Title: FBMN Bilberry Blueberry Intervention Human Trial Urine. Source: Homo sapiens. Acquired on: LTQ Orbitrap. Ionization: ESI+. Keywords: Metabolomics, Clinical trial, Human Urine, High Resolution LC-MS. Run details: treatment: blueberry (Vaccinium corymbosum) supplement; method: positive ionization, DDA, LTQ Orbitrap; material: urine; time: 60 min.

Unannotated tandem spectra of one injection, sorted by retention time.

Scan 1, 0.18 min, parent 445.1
429.1[100] 340.9[51] 283.7[32] 343.1[21] 200.2[19] 195.8[18] 352.9[18] 120.1[16] 195.8[15] 270.2[15] 195.9[15] 131.1[15] 195.9[14] 142.9[12] 262.7[12] 131.1[12] 409.3[12] 195.7[11]

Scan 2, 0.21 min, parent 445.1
429.1[100] 340.9[48] 283.7[26] 200.2[18] 195.7[18] 195.8[16] 343.1[14] 131.0[14] 195.9[13] 131.1[13] 352.9[12] 270.2[12] 131.1[12] 199.4[11] 341.0[10] 120.1[10] 131.0[10] 131.1[10]

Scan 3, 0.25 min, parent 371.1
355.1[100] 340.9[44] 283.7[23] 93.8[22] 195.8[19] 200.2[17] 93.8[17] 343.1[17] 352.9[17] 131.1[14] 93.9[14] 270.2[14] 120.1[13] 94.9[12] 195.9[12] 262.7[11] 131.1[11] 199.4[10]

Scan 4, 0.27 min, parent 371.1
355.1[100] 340.9[53] 283.7[27] 195.7[19] 93.8[18] 93.8[16] 200.2[16] 131.1[16] 93.9[15] 343.1[15] 93.8[15] 199.4[14] 195.8[14] 262.7[13] 131.0[12] 195.8[11] 207.6[11] 131.0[11]

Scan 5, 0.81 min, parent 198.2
170.9[100] 85.0[43] 54.9[23] 54.9[23] 54.9[21] 54.9[18] 54.9[17] 189.0[17] 70.5[15] 54.9[15] 54.8[13] 54.9[13] 93.9[13] 54.9[11] 195.8[11] 155.0[10] 195.8[9] 131.1[8]

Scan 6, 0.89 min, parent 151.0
112.0[100] 130.0[19] 54.9[16] 54.9[13] 54.8[12] 135.1[11] 54.9[11] 54.9[10] 54.9[10] 70.5[10] 54.9[9] 54.9[8] 85.2[8] 54.9[8] 93.8[6] 93.9[6] 131.1[5] 55.0[5]

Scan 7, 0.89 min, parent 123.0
82.0[100] 54.9[14] 54.9[13] 54.9[12] 100.0[11] 54.9[10] 70.5[9] 54.9[9] 85.2[9] 54.9[8] 87.0[7] 54.9[7] 93.8[6] 54.9[6] 93.9[5] 93.9[4] 105.0[4] 55.0[4]

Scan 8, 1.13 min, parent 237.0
133.0[100] 219.0[80] 70.5[14] 147.0[13] 70.5[11] 70.5[11] 85.2[10] 200.2[9] 93.8[9] 93.8[9] 131.0[9] 195.8[8] 191.0[8] 131.1[7] 195.9[6] 196.0[5] 119.0[5] 93.9[4]

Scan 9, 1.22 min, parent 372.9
180.9[100] 275.0[56] 340.9[38] 283.7[23] 354.9[19] 195.8[16] 200.2[14] 352.9[14] 93.9[14] 93.8[13] 343.1[12] 270.2[12] 131.1[11] 120.1[10] 131.0[9] 262.7[9] 196.0[9] 93.9[9]

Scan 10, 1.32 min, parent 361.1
169.0[100] 343.2[53] 244.1[20] 226.1[17] 147.1[14] 340.9[10] 270.1[9] 344.1[7] 246.2[6] 283.7[6] 130.0[5] 198.1[5] 85.2[5] 315.1[4] 195.8[4] 195.9[4] 270.2[3] 93.9[3]

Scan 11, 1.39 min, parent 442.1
285.1[100] 340.9[34] 283.7[21] 322.0[14] 309.1[13] 131.1[11] 270.2[11] 195.8[10] 195.9[10] 343.1[10] 352.9[10] 200.2[10] 131.1[9] 207.6[9] 195.9[9] 195.8[8] 327.1[8] 131.1[8]

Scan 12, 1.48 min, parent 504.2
389.1[100] 340.9[21] 371.1[15] 283.7[14] 467.0[14] 486.2[10] 352.9[10] 270.2[10] 131.0[10] 262.7[9] 200.2[9] 195.9[8] 195.9[8] 195.7[7] 343.1[7] 131.1[7] 323.7[7] 409.3[6]

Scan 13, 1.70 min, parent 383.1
251.1[100] 340.9[20] 283.7[11] 200.2[8] 195.9[7] 270.2[7] 195.8[7] 286.1[6] 343.1[6] 352.9[6] 262.7[6] 195.7[6] 131.0[5] 120.1[5] 195.9[5] 199.4[5] 195.9[5] 196.0[5]

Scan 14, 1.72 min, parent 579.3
290.1[100] 340.9[29] 571.6[20] 283.7[18] 467.0[17] 226.1[14] 195.9[14] 272.1[12] 195.8[11] 352.9[11] 270.2[10] 200.2[9] 474.9[9] 343.1[9] 262.7[7] 196.0[7] 480.3[7] 196.0[7]

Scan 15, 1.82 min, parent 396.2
283.1[100] 151.1[69] 340.9[10] 283.7[6] 200.2[4] 131.1[4] 378.1[4] 343.1[3] 195.8[3] 195.9[3] 131.0[2] 196.0[2] 262.7[2] 207.6[2] 199.4[2] 196.1[2] 120.1[2] 323.7[2]

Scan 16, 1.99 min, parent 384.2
366.2[100] 366.1[41] 340.9[37] 283.7[20] 270.1[16] 200.2[15] 196.0[14] 195.9[14] 196.0[13] 225.1[13] 343.1[12] 131.1[11] 352.8[11] 195.8[11] 262.7[10] 131.2[9] 131.1[9] 195.8[8]

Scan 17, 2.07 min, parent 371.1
355.1[100] 340.9[44] 283.7[23] 93.9[21] 93.9[20] 343.1[16] 200.2[16] 195.8[14] 131.1[14] 131.2[13] 195.9[13] 352.9[13] 262.7[12] 93.9[12] 195.9[11] 196.0[11] 199.4[11] 93.8[11]

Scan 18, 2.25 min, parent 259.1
233.1[100] 243.1[31] 70.5[20] 70.5[16] 195.9[14] 93.9[13] 85.2[13] 156.1[13] 70.5[12] 200.2[11] 93.9[11] 70.5[11] 93.9[10] 244.1[9] 93.8[9] 94.0[9] 120.1[9] 131.1[9]

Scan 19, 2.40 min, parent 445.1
429.1[100] 340.9[39] 283.7[19] 200.2[13] 270.2[13] 343.1[13] 195.9[13] 195.8[13] 352.9[12] 341.0[12] 262.7[11] 131.1[11] 196.0[10] 120.1[10] 131.1[9] 196.1[9] 409.2[9] 348.9[9]

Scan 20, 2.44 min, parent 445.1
429.1[100] 340.9[44] 353.2[25] 283.7[24] 343.1[17] 173.0[15] 200.2[15] 143.0[14] 213.6[13] 195.9[13] 131.1[12] 131.2[12] 196.0[11] 195.9[11] 262.7[11] 131.1[11] 131.1[11] 359.0[11]

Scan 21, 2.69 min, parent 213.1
185.1[100] 54.9[39] 54.9[29] 54.9[24] 54.9[23] 54.8[22] 54.9[22] 54.9[21] 70.5[20] 85.2[20] 70.5[20] 93.8[19] 54.9[17] 195.8[14] 120.1[13] 200.2[12] 54.9[12] 131.0[11]

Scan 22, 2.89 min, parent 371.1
355.1[100] 340.9[25] 283.7[21] 343.1[13] 200.2[12] 93.8[11] 270.2[11] 195.9[11] 120.1[11] 93.9[10] 195.7[10] 131.0[10] 352.9[10] 94.9[9] 195.8[9] 131.1[8] 196.0[8] 262.7[8]

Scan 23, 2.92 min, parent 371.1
355.1[100] 340.9[37] 283.7[27] 93.8[19] 200.2[14] 270.2[13] 93.9[13] 195.7[13] 195.8[13] 120.1[12] 352.9[12] 343.1[11] 195.9[11] 207.6[11] 93.9[10] 94.9[10] 131.0[10] 131.2[9]

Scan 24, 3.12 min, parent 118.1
72.1[100] 54.9[39] 54.9[34] 54.9[30] 54.9[30] 54.9[28] 70.5[25] 54.9[23] 93.9[20] 54.9[18] 54.9[16] 55.0[15] 55.0[15] 54.9[14] 94.9[11] 93.9[11]

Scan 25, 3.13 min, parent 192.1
146.1[100] 54.9[21] 54.9[16] 54.9[15] 54.9[14] 54.9[13] 85.2[12] 70.5[11] 70.5[11] 54.9[10] 93.9[9] 70.5[9] 54.9[8] 120.1[8] 54.9[7] 131.1[6] 131.0[6] 55.0[6]

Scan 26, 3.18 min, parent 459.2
326.1[100] 340.9[57] 197.1[38] 283.1[37] 194.0[31] 283.7[31] 200.2[20] 195.8[17] 270.2[17] 343.1[16] 195.9[16] 120.1[15] 196.0[15] 262.7[14] 195.8[14] 131.1[14] 207.6[13] 352.9[13]

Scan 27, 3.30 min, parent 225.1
207.1[100] 54.9[51] 54.9[43] 70.5[34] 54.9[33] 54.9[32] 85.2[27] 54.9[26] 54.9[24] 54.9[24] 70.5[23] 54.9[21] 131.1[21] 200.2[19] 54.9[18] 93.9[14] 195.8[14] 195.9[14]

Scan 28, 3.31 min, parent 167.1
125.1[100] 54.8[38] 54.9[31] 124.1[28] 70.5[26] 54.9[25] 70.4[24] 54.9[24] 54.9[23] 85.2[22] 110.0[19] 54.9[18] 54.9[18] 54.9[16] 120.0[15] 131.1[14] 54.9[13] 54.9[12]

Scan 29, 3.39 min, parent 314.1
152.1[100] 163.0[13] 283.7[11] 145.0[10] 85.2[9] 270.2[8] 93.8[8] 200.2[7] 195.7[7] 93.9[6] 120.1[6] 93.9[5] 131.1[5] 195.9[5] 131.1[5] 131.1[5] 82.2[5] 94.9[5]

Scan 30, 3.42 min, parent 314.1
152.1[100] 283.7[29] 85.2[19] 93.8[18] 200.2[16] 195.9[15] 93.9[14] 163.0[14] 262.7[13] 93.8[13] 195.8[11] 93.8[11] 270.2[11] 131.1[11] 195.7[11] 131.0[11] 207.6[10] 131.0[10]

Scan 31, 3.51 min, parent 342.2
135.1[100] 283.7[29] 85.2[26] 93.8[18] 270.2[16] 200.2[15] 93.8[15] 120.1[13] 195.8[13] 195.8[13] 131.0[12] 93.9[12] 94.9[11] 195.7[11] 195.9[11] 262.7[10] 131.1[10] 207.6[9]

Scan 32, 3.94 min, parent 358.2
340.2[100] 183.1[71] 312.2[68] 340.9[25] 283.7[20] 211.1[15] 85.2[13] 155.1[13] 343.1[11] 270.2[10] 352.8[10] 229.1[10] 200.2[10] 93.8[10] 131.0[9] 93.8[9] 120.1[9] 195.8[8]

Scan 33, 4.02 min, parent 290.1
164.0[100] 122.0[23] 283.7[16] 85.2[15] 70.5[13] 70.5[11] 93.8[10] 262.7[9] 270.1[9] 200.2[8] 93.9[8] 88.6[8] 195.9[7] 131.2[7] 195.8[7] 120.1[6] 93.9[6] 93.9[6]

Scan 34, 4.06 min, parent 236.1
218.1[100] 190.1[20] 70.5[18] 85.2[17] 70.5[17] 130.0[15] 93.8[14] 195.9[12] 195.7[11] 93.8[10] 200.2[10] 93.9[10] 164.0[10] 131.0[10] 195.9[9] 207.6[9] 131.1[9] 93.9[8]

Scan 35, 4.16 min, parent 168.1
152.0[100] 54.9[46] 54.9[46] 54.9[44] 125.1[38] 54.9[35] 70.5[30] 93.8[30] 151.1[27] 54.9[25] 85.2[25] 70.5[24] 54.9[21] 54.9[21] 55.0[21] 131.1[17] 131.1[15] 93.9[15]

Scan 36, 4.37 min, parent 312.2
151.1[100] 253.1[56] 225.1[36] 169.1[19] 283.7[19] 93.8[11] 195.7[11] 200.2[10] 270.2[10] 85.2[10] 93.8[9] 123.1[9] 120.1[8] 195.9[8] 131.1[7] 131.0[7] 201.1[7] 262.7[6]

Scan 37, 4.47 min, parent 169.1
100.1[100] 54.9[36] 54.8[30] 54.9[27] 54.9[27] 70.5[25] 151.1[22] 54.9[22] 54.9[21] 85.2[20] 70.5[18] 54.9[17] 93.8[16] 54.9[14] 54.9[12] 141.1[11] 131.1[11] 70.9[10]

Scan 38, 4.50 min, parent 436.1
400.1[100] 418.1[45] 340.9[34] 283.7[19] 195.8[12] 200.2[12] 343.1[11] 131.1[11] 270.2[11] 131.0[10] 195.9[10] 131.1[9] 409.3[9] 352.9[9] 199.4[9] 195.7[9] 340.8[8] 262.7[8]

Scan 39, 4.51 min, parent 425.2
407.2[100] 169.1[45] 340.9[22] 283.7[16] 270.2[10] 352.9[9] 200.2[9] 343.1[9] 262.7[9] 409.2[8] 195.7[8] 131.1[8] 131.1[7] 195.9[7] 195.9[7] 120.1[7] 131.1[7] 195.8[7]

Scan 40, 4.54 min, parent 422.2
301.1[100] 175.1[56] 341.0[35] 283.7[25] 387.2[23] 211.2[22] 340.9[22] 369.2[22] 200.2[19] 343.1[19] 246.1[16] 270.2[16] 195.8[15] 195.7[15] 195.7[13] 340.8[13] 131.1[12] 207.6[12]

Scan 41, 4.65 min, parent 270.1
186.1[100] 168.1[56] 85.2[23] 70.5[18] 195.9[17] 149.1[17] 70.5[16] 70.5[15] 200.2[15] 93.8[13] 70.5[13] 93.9[13] 131.1[12] 195.7[12] 93.9[12] 131.0[11] 93.9[10] 93.9[10]

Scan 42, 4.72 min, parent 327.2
251.0[100] 191.0[83] 85.2[34] 283.7[29] 133.1[26] 93.8[25] 175.0[24] 93.8[21] 93.9[20] 200.2[19] 270.2[18] 195.8[18] 131.0[17] 131.1[15] 93.8[14] 262.7[14] 207.6[13] 195.9[13]

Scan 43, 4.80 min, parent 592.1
413.0[100] 412.0[27] 340.9[24] 283.7[18] 571.6[15] 467.0[14] 195.8[12] 200.2[11] 343.1[9] 195.9[9] 195.7[9] 352.9[7] 195.9[7] 207.6[7] 262.7[6] 195.9[6] 195.8[6] 474.9[6]

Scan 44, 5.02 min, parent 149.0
121.1[100] 54.9[50] 131.1[48] 54.8[47] 54.8[35] 107.1[29] 93.1[28] 70.4[28] 85.2[27] 54.9[24] 93.8[24] 54.9[24] 93.9[20] 120.1[14]

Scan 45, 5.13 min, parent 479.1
303.1[100] 340.9[44] 283.7[31] 467.0[20] 200.2[17] 352.9[15] 270.2[15] 195.8[13] 120.1[13] 343.1[13] 262.7[13] 131.1[13] 195.8[12] 475.0[11] 131.1[11] 199.4[11] 409.3[11] 195.9[10]

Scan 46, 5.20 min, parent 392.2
243.1[100] 215.1[72] 346.2[41] 199.1[18] 340.9[16] 374.2[14] 181.1[11] 283.7[10] 200.2[7] 343.1[6] 153.1[6] 195.7[6] 352.9[5] 360.2[5] 207.6[5] 120.1[5] 183.1[5] 357.1[5]

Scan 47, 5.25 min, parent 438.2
394.2[100] 340.9[11] 263.2[10] 283.7[5] 270.2[4] 195.9[4] 200.2[4] 376.2[4] 343.1[3] 131.1[3] 262.7[3] 195.7[3] 352.9[3] 220.1[3] 120.1[3] 195.7[3] 207.6[3] 131.0[3]

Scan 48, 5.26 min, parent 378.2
247.1[100] 219.1[40] 360.2[29] 171.1[27] 340.9[24] 283.7[14] 343.1[13] 93.8[12] 93.9[10] 167.1[9] 229.1[9] 200.2[9] 195.7[8] 195.7[8] 131.1[8] 207.6[8] 93.8[8] 195.9[7]

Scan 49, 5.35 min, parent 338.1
278.1[100] 176.1[69] 194.1[51] 279.1[20] 148.1[11] 177.1[9] 185.0[9] 195.1[7] 85.0[6] 144.1[4] 130.1[3] 94.1[3] 190.1[3] 283.7[3] 85.2[2] 130.1[2] 93.8[2] 270.2[2]

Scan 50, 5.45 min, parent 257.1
93.1[100] 211.1[88] 120.1[41] 166.1[41] 85.2[18] 109.1[18] 70.5[16] 70.4[16] 93.9[15] 70.5[14] 93.8[13] 195.8[12] 200.2[12] 70.5[11] 239.1[10] 148.1[10] 195.9[10] 131.1[9]

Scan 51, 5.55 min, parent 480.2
203.1[100] 304.2[90] 379.1[25] 340.9[9] 283.7[7] 221.1[7] 467.0[5] 195.9[3] 131.1[3] 200.2[3] 352.9[3] 270.2[3] 195.7[3] 343.1[3] 195.7[3] 195.8[2] 207.6[2] 474.9[2]

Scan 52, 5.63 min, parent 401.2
225.1[100] 207.1[93] 340.9[33] 189.1[23] 283.7[20] 131.1[13] 270.1[13] 383.2[13] 200.2[13] 343.1[12] 352.8[11] 195.9[11] 131.1[11] 262.7[11] 383.1[10] 120.1[10] 195.8[10] 196.0[8]

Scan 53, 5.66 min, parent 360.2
229.1[100] 201.1[69] 342.2[14] 340.9[11] 283.7[8] 85.2[5] 270.2[5] 200.2[4] 93.8[4] 93.8[4] 195.8[4] 93.9[4] 195.7[4] 352.9[4] 131.1[3] 262.7[3] 343.1[3] 120.1[3]

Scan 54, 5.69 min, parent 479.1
303.1[100] 340.9[34] 283.7[23] 467.0[18] 200.2[17] 270.1[15] 195.8[13] 195.7[12] 352.8[11] 196.0[11] 343.1[11] 474.9[10] 131.2[10] 262.7[10] 131.0[9] 131.1[9] 120.1[9] 207.6[8]

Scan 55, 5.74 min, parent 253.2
237.1[100] 219.1[48] 209.2[24] 70.5[22] 93.8[21] 70.5[20] 85.2[19] 200.2[16] 195.8[15] 195.9[15] 70.6[15] 70.5[14] 93.9[14] 70.5[13] 201.1[13] 195.9[12] 93.9[12] 207.6[12]

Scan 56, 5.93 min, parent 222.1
86.1[100] 54.9[22] 54.9[18] 54.9[17] 70.5[16] 54.9[15] 54.9[12] 93.8[12] 85.2[11] 120.1[9] 195.8[8] 195.9[8] 131.1[7] 54.9[7] 200.2[7] 93.9[6] 94.9[6] 70.9[6]

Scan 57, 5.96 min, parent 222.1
86.1[100] 54.9[35] 54.9[31] 54.9[29] 85.2[22] 54.9[19] 70.5[19] 54.9[18] 195.8[17] 54.9[16] 93.8[15] 70.6[14] 200.2[13] 55.0[12] 131.1[11] 120.1[10] 94.9[10] 204.1[9]

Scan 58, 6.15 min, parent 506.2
330.2[100] 341.0[45] 283.7[26] 467.0[26] 343.1[16] 131.0[16] 352.9[16] 200.2[16] 195.8[16] 270.2[15] 195.9[15] 195.9[15] 196.0[14] 262.7[13] 474.9[13] 207.6[12] 195.8[12] 409.2[11]

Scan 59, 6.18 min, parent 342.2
296.2[100] 181.1[77] 191.0[63] 163.1[56] 324.2[32] 85.2[26] 145.1[25] 93.9[21] 283.7[21] 270.2[18] 200.2[16] 93.9[15] 195.8[15] 183.1[15] 196.0[14] 283.2[14] 93.8[13] 131.1[12]

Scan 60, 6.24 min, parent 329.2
311.1[100] 153.1[46] 253.0[27] 293.1[22] 85.2[22] 283.7[20] 93.9[16] 270.2[14] 200.2[14] 283.2[13] 93.8[12] 251.0[12] 135.1[11] 120.1[10] 93.9[10] 88.6[10] 131.1[10] 131.1[10]
